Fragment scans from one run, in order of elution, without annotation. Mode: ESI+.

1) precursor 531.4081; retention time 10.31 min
122.940 25
167.051 31
185.094 45
273.169 550
291.015 180
345.114 999
513.137 349

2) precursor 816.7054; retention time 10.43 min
184.078 999
185.182 30
263.131 66
307.273 25
337.054 79
385.130 59
428.273 33
461.180 100
462.264 184
466.273 38
599.617 157
631.589 160
640.675 65
647.317 453
647.962 120
675.600 377
724.182 35
735.224 54
753.142 69
758.596 63
798.682 839

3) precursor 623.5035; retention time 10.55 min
141.071 73
155.125 112
157.045 115
159.027 110
169.112 141
171.094 158
173.208 90
181.079 83
183.094 124
185.116 119
187.132 81
197.137 75
199.204 113
209.106 88
211.041 92
213.189 114
223.128 85
239.191 72
313.213 999
337.257 238
367.239 83
567.449 102

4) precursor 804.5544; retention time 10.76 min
184.082 999
216.961 24
494.374 32
619.491 105
649.387 519
736.324 25
740.590 21
745.752 72
759.885 23
786.281 35

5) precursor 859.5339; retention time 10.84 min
208.041 224
255.000 56
269.182 52
283.143 129
286.957 111
313.370 286
324.128 124
413.128 145
503.455 86
530.545 50
599.469 993
619.136 140
649.771 202
656.502 106
674.508 999
771.492 301
772.555 327
799.314 270
813.455 57
825.043 128
841.565 369

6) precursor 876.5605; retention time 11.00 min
575.361 32
576.372 35
578.482 38
602.467 81
789.508 40
808.434 999
817.410 180
818.415 27
840.487 29
858.670 105

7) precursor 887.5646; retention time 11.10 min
269.052 141
283.182 41
341.273 37
343.085 168
603.224 123
626.636 39
627.438 999
702.545 42
751.455 37
818.960 97
819.818 37
827.451 154
829.482 93
835.409 73
841.653 277
857.683 81
869.104 185
869.960 90
870.956 88

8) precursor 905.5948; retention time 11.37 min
287.077 999
288.181 90
289.047 71
461.040 105
487.138 65
508.455 26
551.261 131
599.672 78
600.369 162
605.091 34
733.727 28
765.689 91
796.592 52
798.648 217
837.330 676
869.137 63
878.537 135
880.534 197
888.000 32

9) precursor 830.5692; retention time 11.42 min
208.028 456
446.227 71
520.231 93
550.273 38
568.273 37
574.315 113
623.687 78
645.531 724
646.548 117
689.685 78
732.132 81
732.858 87
743.381 999
762.729 161
770.330 342
771.085 659
771.707 229
772.636 40
785.364 36
811.545 37
812.589 106
814.182 39

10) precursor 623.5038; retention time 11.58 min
145.092 85
155.103 102
156.963 159
158.998 141
165.051 93
169.051 200
171.097 183
173.143 109
183.078 120
185.139 138
195.187 94
197.140 167
199.078 139
201.187 125
209.023 85
211.059 134
213.152 89
237.153 103
239.063 182
313.208 999
337.213 414
367.344 121

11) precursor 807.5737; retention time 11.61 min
184.070 999
185.088 110
373.220 81
480.220 153
487.197 95
496.365 26
509.263 33
530.178 32
552.303 375
652.422 35
720.369 39
765.416 138
791.711 30

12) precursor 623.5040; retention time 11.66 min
154.977 150
156.968 134
159.004 139
165.076 92
166.945 96
169.001 141
171.084 163
173.152 120
181.020 117
183.049 138
185.186 122
187.152 92
197.057 153
199.132 155
201.066 145
209.037 96
211.205 143
213.170 100
223.154 115
239.243 157
313.224 999
337.202 340

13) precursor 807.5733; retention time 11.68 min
183.970 999
185.100 147
373.237 78
480.268 44
487.189 162
552.232 302
663.536 30
720.388 29
765.470 135

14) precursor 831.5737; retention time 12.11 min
409.229 64
526.636 31
551.545 27
592.273 37
598.455 28
646.502 77
648.727 36
689.682 60
744.135 52
768.590 61
771.591 162
772.400 999
787.896 308
788.545 26

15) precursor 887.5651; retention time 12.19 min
283.047 370
341.325 52
435.364 21
506.273 20
553.590 52
571.455 21
575.856 71
605.364 22
607.280 107
609.545 23
627.593 456
781.455 22
785.852 61
802.560 415
805.545 23
828.091 21
829.441 999
869.727 22

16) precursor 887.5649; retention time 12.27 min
263.091 34
283.024 112
341.410 61
540.132 67
605.455 33
627.531 789
769.315 68
779.636 33
780.497 115
781.309 75
801.822 104
802.567 465
829.584 999
841.239 148
851.321 118
869.226 150
877.818 37

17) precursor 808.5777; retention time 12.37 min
183.990 798
184.997 159
185.984 51
373.148 164
415.306 97
437.268 29
480.290 285
487.181 363
487.996 23
509.113 56
530.228 44
552.206 999
553.369 32
663.442 44
765.394 264
766.496 20

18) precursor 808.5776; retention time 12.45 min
183.950 999
185.025 171
185.979 49
373.198 117
415.298 70
437.270 22
480.233 217
487.152 234
509.289 23
530.223 33
552.212 682
553.234 29
623.464 42
663.573 28
765.401 200

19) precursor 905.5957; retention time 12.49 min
416.273 78
491.506 175
551.779 187
603.688 156
605.557 344
623.455 53
624.597 159
723.636 50
725.636 50
787.495 154
791.545 64
820.130 132
827.315 122
837.569 999
845.280 270

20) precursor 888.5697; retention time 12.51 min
308.273 27
341.408 151
343.689 83
367.226 61
382.228 110
603.311 216
613.499 67
627.477 179
628.531 480
646.316 108
703.405 102
781.229 54
784.273 33
785.495 67
801.595 78
803.455 38
811.497 57
828.516 999
829.966 73
830.593 335
841.545 29
842.361 154

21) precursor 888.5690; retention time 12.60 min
282.992 137
341.182 42
410.502 53
431.052 73
530.322 70
588.590 57
603.141 76
608.636 28
628.474 473
632.311 70
758.859 92
778.364 39
790.871 79
802.404 81
807.818 29
819.727 32
820.635 114
828.501 999
830.348 593
836.460 113
842.247 228
870.143 115

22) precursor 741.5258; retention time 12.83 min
283.229 86
312.727 49
418.324 158
599.587 97
600.526 999
682.501 143
698.226 237

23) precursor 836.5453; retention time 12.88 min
341.143 43
373.150 244
408.963 38
465.039 34
487.218 459
508.316 730
530.080 59
552.287 999
553.086 55
554.226 35
651.394 337
682.679 29
691.593 46
733.944 49
738.266 73
738.853 39
748.140 35
765.410 37
776.505 45
777.906 27
778.584 149
793.560 236

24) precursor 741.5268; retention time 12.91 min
314.218 131
367.818 64
437.182 46
485.302 361
503.182 45
539.364 44
600.455 999
643.506 272
698.322 155

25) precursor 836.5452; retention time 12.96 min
373.181 104
443.324 207
487.273 348
489.316 33
508.304 427
509.322 25
552.176 999
553.272 50
554.447 47
580.235 69
651.615 392
738.312 78
751.410 24
765.779 31
776.373 89
778.363 109
793.356 435

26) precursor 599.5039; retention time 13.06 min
149.167 49
161.117 59
163.017 73
171.007 46
175.067 96
177.070 51
189.169 47
199.096 46
203.200 72
245.144 116
261.319 46
263.123 241
269.255 74
301.313 46
313.216 999
317.211 92
319.200 339
337.211 180
339.265 83
507.505 74
525.398 147
543.417 117

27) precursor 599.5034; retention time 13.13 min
145.083 61
148.990 81
159.036 64
161.037 85
163.023 125
175.142 99
189.152 87
203.140 84
245.253 174
263.142 354
269.255 62
301.298 67
313.209 999
317.302 140
319.213 598
337.201 324
338.248 75
339.274 135
507.444 123
525.531 210
543.439 193
581.538 78

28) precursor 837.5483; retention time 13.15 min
373.045 42
443.282 85
473.044 56
487.478 81
488.125 122
508.258 151
509.217 122
552.246 228
553.334 494
554.367 43
555.183 50
628.633 43
651.680 32
652.533 999
692.540 61
739.527 284
777.388 123
778.575 708
779.450 188
787.780 27
793.359 55
794.445 227

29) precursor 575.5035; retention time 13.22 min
134.999 122
144.986 82
147.014 121
149.146 174
161.119 160
163.016 199
175.053 210
177.126 124
189.047 123
221.168 86
237.116 155
239.065 251
245.132 300
249.207 81
263.171 672
265.299 133
301.148 110
313.198 439
319.209 999
320.215 97
483.494 80
501.518 282

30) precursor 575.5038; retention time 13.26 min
132.980 79
135.019 128
147.025 93
149.026 230
151.027 81
161.050 145
163.014 182
173.118 81
175.067 211
177.046 115
189.188 112
237.109 158
239.038 231
245.141 369
263.132 731
265.209 138
301.176 89
313.206 566
319.216 999
320.234 89
339.252 76
501.412 287

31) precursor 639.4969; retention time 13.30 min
170.980 23
227.261 21
293.254 39
301.256 32
303.170 370
309.278 24
311.272 213
313.095 37
327.106 47
337.172 292
339.261 20
357.227 56
358.307 42
359.218 999
360.301 32
361.392 37
383.375 66
385.110 23
603.451 44
621.493 124

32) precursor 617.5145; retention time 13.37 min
261.113 23
287.228 41
313.212 33
317.226 32
335.179 26
339.207 40
359.295 24
387.306 25
401.363 24
477.330 23
491.287 39
505.352 62
507.405 36
519.409 71
525.425 149
533.365 65
543.440 115
547.346 28
561.449 42
581.518 29
598.479 59
599.439 999

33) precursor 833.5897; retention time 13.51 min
504.818 144
505.414 231
550.451 579
694.455 141
746.495 649
773.455 106
774.573 999
791.581 407
816.182 116

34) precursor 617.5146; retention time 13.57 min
261.291 21
287.159 40
313.222 29
317.241 24
337.236 22
339.257 33
359.244 26
387.290 23
401.423 22
491.323 44
501.451 20
505.388 69
507.447 36
519.381 76
525.437 187
533.380 57
543.445 102
547.396 28
561.390 35
581.536 27
598.436 24
599.441 999

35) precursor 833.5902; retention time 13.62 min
207.000 143
479.050 480
491.418 357
494.455 114
505.460 685
520.545 118
550.593 360
551.364 166
553.273 152
648.673 313
649.590 314
672.909 113
746.547 999
774.415 285
814.318 455

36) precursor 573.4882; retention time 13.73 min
135.015 263
147.005 125
149.118 291
161.132 199
163.121 208
173.076 137
175.102 143
177.081 129
219.153 213
237.201 589
245.147 410
263.136 640
301.213 137
311.181 492
313.240 477
317.241 152
319.209 999
337.196 513
339.409 121
481.340 161
499.430 462
517.500 291

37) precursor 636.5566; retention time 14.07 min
201.187 45
283.340 79
307.351 78
308.312 47
309.174 32
337.283 163
338.278 66
339.314 220
461.451 28
594.900 30
601.504 607
617.579 28
618.362 148
619.391 999
620.030 28

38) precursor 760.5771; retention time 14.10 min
183.974 999
184.982 253
185.972 123

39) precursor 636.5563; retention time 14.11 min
283.279 50
307.284 59
308.226 22
309.329 73
337.230 262
338.296 52
339.198 206
600.911 78
601.569 744
618.446 193
619.440 999

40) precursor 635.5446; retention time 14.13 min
307.329 151
337.227 63
338.360 93
600.511 320
617.485 67
618.455 999

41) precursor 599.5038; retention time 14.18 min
146.958 119
148.984 143
159.108 83
161.020 150
163.018 182
175.094 217
176.979 118
189.089 129
199.081 87
245.092 323
249.085 83
263.199 628
301.236 129
313.209 346
317.275 182
319.203 999
337.170 439
339.212 250
507.409 167
525.479 379
543.417 352
581.418 93

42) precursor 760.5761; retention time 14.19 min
183.964 999
184.997 300
185.990 132

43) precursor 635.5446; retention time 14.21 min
171.137 35
325.246 25
337.269 186
338.150 112
600.480 280
616.593 26
617.542 187
618.465 999

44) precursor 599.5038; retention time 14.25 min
146.969 101
149.107 126
158.964 102
161.060 183
163.033 198
173.045 100
175.012 207
177.011 113
189.152 126
245.174 286
249.261 98
263.158 629
301.206 122
313.202 326
317.234 233
319.164 999
337.214 507
339.264 223
507.398 218
525.466 367
543.427 341
581.410 100

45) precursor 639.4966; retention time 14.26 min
301.114 29
303.167 314
313.221 37
327.149 75
337.168 256
338.299 30
339.334 49
357.252 44
359.220 999
361.355 22
383.210 86
575.545 28
603.464 157
604.442 27
621.428 135

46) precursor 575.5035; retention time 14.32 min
134.997 105
137.051 74
145.037 91
147.007 112
149.047 196
161.055 116
163.021 183
175.058 163
177.109 87
189.017 115
237.168 131
239.096 218
245.104 370
263.135 615
265.160 159
301.250 151
311.275 70
313.216 850
319.191 999
335.316 70
339.203 99
501.420 225

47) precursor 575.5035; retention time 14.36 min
135.026 125
144.967 86
147.039 119
149.028 162
160.990 121
163.145 169
175.016 196
177.127 87
189.101 111
219.158 78
237.120 133
239.032 237
245.158 367
249.093 75
263.170 675
265.179 165
301.219 117
311.292 75
313.219 812
319.242 999
339.237 118
501.433 219

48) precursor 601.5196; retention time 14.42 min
149.129 217
161.042 162
162.996 196
175.053 214
177.064 136
189.051 130
245.109 350
247.161 214
263.171 700
264.198 152
265.179 659
319.203 999
320.208 278
321.200 156
337.228 275
338.226 141
339.216 504
509.394 196
526.487 155
527.427 443
544.418 130
545.450 412

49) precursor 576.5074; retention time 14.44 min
134.996 140
147.042 139
149.100 231
161.039 183
163.043 238
175.035 206
177.069 133
237.168 196
239.058 290
239.999 157
245.149 330
246.271 176
263.147 811
264.197 482
265.154 159
301.168 121
313.233 569
314.174 396
319.246 999
320.226 818
501.473 146
502.428 310

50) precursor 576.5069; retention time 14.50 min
135.109 183
147.068 115
149.011 274
161.077 171
163.029 254
175.057 189
177.089 125
189.011 161
237.174 163
239.080 207
245.166 338
246.157 159
263.158 712
264.183 396
265.197 138
266.199 111
301.336 100
313.234 548
314.299 356
319.173 999
320.229 584
502.454 287

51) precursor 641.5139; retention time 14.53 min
199.111 35
211.139 29
213.078 49
227.083 89
237.075 31
251.209 37
269.145 97
283.162 106
293.146 467
303.231 80
311.175 999
313.216 967
337.204 48
339.178 74
355.352 36
359.209 265
360.227 87
361.172 80
367.308 62
385.201 258
622.614 46
623.429 522

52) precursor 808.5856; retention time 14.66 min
183.975 999
628.555 116
630.551 45
646.316 52
749.402 188

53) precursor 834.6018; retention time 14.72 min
207.928 358
215.273 61
269.130 114
524.182 52
550.353 595
568.316 137
627.364 62
736.585 173
747.547 999
766.544 327
774.688 159
775.445 235
790.103 250
817.091 51

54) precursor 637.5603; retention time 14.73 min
171.096 43
282.857 34
301.371 234
308.380 100
325.226 95
337.399 139
338.315 149
339.299 127
340.298 137
359.301 65
375.319 28
425.501 45
426.044 33
497.501 45
591.598 36
593.581 30
595.097 46
601.439 233
602.570 999
618.876 35
619.575 272
620.505 647

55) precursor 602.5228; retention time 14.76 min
149.026 183
163.041 188
175.040 169
177.067 125
189.094 151
245.154 297
247.181 204
263.152 646
264.240 177
265.200 737
266.278 140
319.230 999
320.225 223
321.246 134
337.167 171
339.237 433
340.340 129
509.378 157
527.461 386
528.435 229
545.433 283
546.492 198

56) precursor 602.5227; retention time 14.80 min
149.033 196
161.053 139
163.048 206
175.021 157
177.017 123
245.157 287
247.191 234
263.134 583
264.175 197
265.178 686
266.152 216
319.214 999
320.254 302
321.203 129
337.241 175
339.264 470
340.259 180
509.384 186
527.399 381
528.398 295
545.410 306
546.453 224

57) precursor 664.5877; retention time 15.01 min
227.166 30
283.205 29
551.211 82
552.195 260
601.514 58
607.251 161
608.244 999
629.579 21
646.507 54
647.501 71

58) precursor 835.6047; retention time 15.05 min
208.076 348
309.282 236
395.000 56
506.319 140
507.549 247
517.364 58
524.278 250
550.590 125
551.238 210
554.142 138
555.455 58
571.273 61
576.411 138
622.323 190
650.415 124
655.588 130
737.681 169
747.408 204
748.564 999
774.585 138
775.554 689
776.628 274

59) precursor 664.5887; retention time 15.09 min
227.180 23
283.307 24
551.248 76
552.313 217
601.582 55
607.260 290
608.217 999
629.560 48
646.456 72
647.536 93

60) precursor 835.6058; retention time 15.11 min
342.330 234
435.957 57
489.591 69
507.406 79
522.416 65
524.268 197
525.469 233
550.363 400
551.539 429
650.681 231
652.355 88
737.593 166
747.691 170
748.494 999
753.767 84
767.422 199
775.468 319
776.402 342
780.226 57
781.501 81
804.637 162
817.593 120

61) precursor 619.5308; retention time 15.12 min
269.204 22
270.186 24
283.194 21
287.175 46
288.165 42
313.248 45
314.259 34
337.220 39
339.200 32
447.367 24
509.392 47
527.437 360
545.404 242
583.495 50
600.431 87
601.432 999

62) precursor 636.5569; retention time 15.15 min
337.165 299
339.234 310
601.424 999
618.347 25
619.426 817

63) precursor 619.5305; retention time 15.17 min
283.302 22
287.192 30
288.130 37
313.204 36
314.238 29
337.245 34
339.335 43
433.453 25
447.351 25
509.391 50
527.418 363
545.433 239
583.470 50
600.554 68
601.450 999

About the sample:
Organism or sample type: Mus musculus
MS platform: LTQ-FT Thermo Scientific
Genotype: wild type
Method: TG positive mode LC-MS, LTQ ion trap
Treatment: fasted, normal chow diet
Material: hepatocyte lipid droplets
Project: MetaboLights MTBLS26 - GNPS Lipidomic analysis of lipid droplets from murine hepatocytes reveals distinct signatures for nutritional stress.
